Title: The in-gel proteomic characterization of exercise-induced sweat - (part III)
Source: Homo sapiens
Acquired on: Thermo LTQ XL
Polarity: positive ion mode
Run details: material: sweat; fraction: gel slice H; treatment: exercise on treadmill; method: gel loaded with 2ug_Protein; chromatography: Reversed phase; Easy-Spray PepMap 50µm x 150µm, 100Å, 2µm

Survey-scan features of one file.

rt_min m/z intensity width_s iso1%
40.14 888.465 6.9e4 49 -
40.27 837.925 8.3e4 41 -
40.41 894.576 7.5e4 42 -
40.41 991.303 6.2e4 26 -
40.41 894.719 5.9e4 51 -
40.41 991.471 5.5e4 26 -
40.41 895.007 5.1e4 51 -
40.41 892.574 5.0e4 59 -
40.41 892.861 4.8e4 34 -
40.41 890.715 4.0e4 76 -
40.41 890.431 3.7e4 68 -
40.41 1092.018 3.6e4 26 -
40.41 894.434 3.6e4 116 -
40.41 1038.833 3.5e4 76 -
40.56 852.195 6.1e4 108 -
40.56 851.995 5.5e4 43 -
40.56 894.862 4.4e4 34 -
40.70 1002.538 1.6e5 34 87
40.70 828.183 9.0e4 51 -
40.70 985.453 6.1e4 26 -
40.70 1188.546 5.8e4 26 41
40.84 836.441 3.7e5 43 -
40.84 836.691 2.0e5 34 -
40.84 1114.253 8.6e4 34 -
40.84 1023.151 7.3e4 26 -
40.84 1023.485 6.2e4 34 -
40.84 1210.582 4.2e4 51 61
40.84 1023.820 3.7e4 26 -
40.98 993.471 4.2e4 42 101
41.13 801.399 1.2e5 25 102
41.13 998.833 6.4e4 41 -
41.13 812.395 3.5e4 25 188
41.26 1136.052 8.1e4 25 -
41.26 852.594 5.4e4 58 -
41.26 852.795 4.0e4 50 -
41.40 852.393 5.7e4 65 -
41.40 988.256 4.8e4 74 -
41.40 988.456 4.2e4 74 -
41.40 988.058 4.1e4 24 -
41.67 899.449 8.8e5 40 97
41.67 758.400 5.1e5 24 124
41.67 775.429 2.3e5 24 34
41.67 1100.513 1.2e5 24 55
41.67 989.559 1.2e5 24 45
41.67 910.439 1.1e5 40 103
41.67 1060.598 9.7e4 24 43
41.67 906.457 8.5e4 32 114
41.67 888.513 8.0e4 24 -
41.67 1295.654 6.0e4 32 70
41.67 1137.597 5.4e4 24 -
41.67 810.387 5.3e4 32 48
41.67 918.421 5.0e4 32 77
41.67 752.397 4.9e4 32 108
41.67 688.397 4.6e4 24 -
41.67 599.968 4.1e4 32 129
41.80 1196.586 6.1e4 32 61
41.80 923.470 3.6e4 32 -
41.94 871.178 1.8e5 33 76
41.94 1087.575 1.2e5 41 50
41.94 544.291 6.1e4 33 53
42.07 871.679 3.9e5 33 -
42.07 871.429 3.7e5 33 73
42.21 1040.999 5.0e4 25 69
42.35 1027.979 4.1e5 25 113
42.35 862.918 7.9e4 25 91
42.49 908.937 1.4e5 33 119
42.49 896.112 3.8e4 25 98
42.76 994.864 5.6e4 50 -
42.90 904.863 2.2e5 25 -
42.90 784.373 1.7e5 25 -
43.04 868.910 1.5e5 25 75
43.18 1053.884 2.2e5 25 -
43.18 1054.218 1.4e5 25 -
43.18 1029.977 3.7e4 34 -
43.60 901.865 1.9e6 25 -
43.60 902.065 1.8e6 25 -
43.60 901.665 1.5e6 25 23
43.60 902.265 1.3e6 25 -
43.60 902.465 7.1e5 40 -
43.60 899.062 5.6e5 25 -
43.60 901.464 5.6e5 25 -
43.60 1127.079 4.8e5 25 16
43.60 899.262 4.7e5 25 -
43.60 898.862 4.3e5 25 -
43.60 1127.330 3.7e5 33 -
43.60 1127.580 3.0e5 25 -
43.60 898.661 2.8e5 25 -
43.60 1127.830 1.7e5 42 -
43.60 898.460 1.6e5 64 -
43.60 905.264 1.4e5 79 -
43.60 1126.579 1.1e5 25 -
43.60 1128.917 7.1e4 25 -
43.60 1123.826 6.9e4 47 -
43.60 1171.931 6.1e4 33 -
43.60 1184.573 3.7e4 73 -
43.73 904.667 2.7e5 33 -
43.73 904.866 2.2e5 33 19
43.73 905.065 2.1e5 68 -
43.73 904.467 1.9e5 49 -
43.73 1130.833 4.7e4 33 -
43.87 831.424 2.3e5 24 166
44.00 929.982 3.5e6 30 177
44.00 797.414 2.7e5 22 -
44.00 797.844 1.7e5 62 -
44.00 1115.083 1.6e5 39 -
44.00 1016.536 1.2e5 43 76
44.00 1147.595 9.5e4 77 -
44.00 918.076 4.1e4 55 -
44.00 872.428 3.6e4 49 -
44.13 930.149 5.6e6 30 90
44.13 1116.177 2.9e6 30 -
44.13 1115.977 2.6e6 30 -
44.13 1116.377 2.4e6 30 -
44.13 1115.777 1.6e6 30 60
44.13 1116.578 1.5e6 30 -
44.13 929.815 1.4e6 30 -
44.13 1115.577 4.8e5 30 -
44.13 1394.720 3.9e5 30 91
44.13 1394.970 3.6e5 30 -
44.13 797.700 3.3e5 30 -
44.13 797.557 2.4e5 30 -
44.13 926.979 2.3e5 30 -
44.13 1395.470 1.9e5 30 -
44.13 1307.626 1.8e5 30 -
44.13 1146.840 1.4e5 30 142
44.13 797.271 1.1e5 30 -
44.13 1394.469 1.0e5 30 -
44.13 1114.334 9.9e4 30 207
44.13 1110.776 8.6e4 39 -
44.13 1039.805 8.5e4 43 -
44.13 1007.540 8.3e4 30 -
44.13 787.948 7.4e4 30 76
44.13 1039.554 6.5e4 30 163
44.13 1072.064 5.7e4 30 69
44.13 1131.327 5.5e4 55 -
44.13 1008.291 4.9e4 55 -
44.13 964.495 4.8e4 94 -
44.13 906.454 4.5e4 39 -
44.13 908.462 4.5e4 39 -
44.13 1161.899 4.2e4 39 -
44.13 844.990 4.2e4 30 -
44.25 801.738 1.0e6 30 138
44.25 1197.604 2.1e5 30 -
44.25 902.864 1.6e5 85 -
44.25 797.988 6.3e4 85 -
44.51 936.986 3.6e5 39 96
44.51 937.152 2.8e5 19 123
44.60 927.486 4.6e7 31 88
44.60 927.320 3.0e7 31 158
44.60 927.153 9.4e6 31 -
44.60 1143.094 1.9e6 31 18
44.60 1110.834 1.9e6 31 14
44.60 1110.584 1.7e6 31 106
44.60 1142.843 1.3e6 31 107
44.60 924.316 1.2e6 31 -
44.60 1111.335 1.1e6 47 -
44.60 1143.595 1.0e6 55 -
44.60 795.130 1.0e6 39 -
44.60 1110.372 9.7e5 31 -
44.60 922.647 8.7e5 31 142
44.60 779.951 8.6e5 54 91
44.60 1107.372 6.7e5 31 -
44.60 928.818 6.4e5 47 -
44.60 1003.541 5.9e5 46 -
44.60 1067.818 5.6e5 24 81
44.60 1068.068 5.6e5 31 106
44.60 972.729 5.3e5 39 12
44.60 1107.175 5.2e5 31 20
44.60 1106.579 4.8e5 31 92
44.60 991.518 4.8e5 47 47
44.60 714.431 4.7e5 17 -
44.60 1036.308 4.7e5 39 -
44.60 1171.116 4.2e5 24 107
44.60 836.493 4.0e5 24 66
44.60 914.880 3.7e5 39 -
44.60 919.980 3.5e5 31 69
44.60 560.784 3.5e5 31 44
44.60 1004.294 3.4e5 24 -
44.60 1106.328 3.2e5 31 127
44.60 915.715 3.2e5 24 -
44.60 496.262 3.0e5 39 34
44.60 1003.291 3.0e5 24 -
44.60 1106.974 2.9e5 46 -
44.60 858.434 2.9e5 47 -
44.60 967.025 2.7e5 39 -
44.60 924.151 2.7e5 24 -
44.60 920.313 2.7e5 31 -
44.60 1031.551 2.7e5 24 -
44.60 858.684 2.6e5 32 52
44.60 932.651 2.5e5 31 -
44.60 877.465 2.5e5 17 -
44.60 966.775 2.5e5 24 -
44.60 1138.339 2.4e5 47 189
44.60 1065.085 2.4e5 24 117
44.60 915.461 2.2e5 24 106
44.60 1104.774 2.2e5 24 -
44.60 1166.859 2.1e5 17 -
44.60 1177.582 2.0e5 31 48
44.60 920.645 1.9e5 31 -
44.60 758.414 1.9e5 31 -
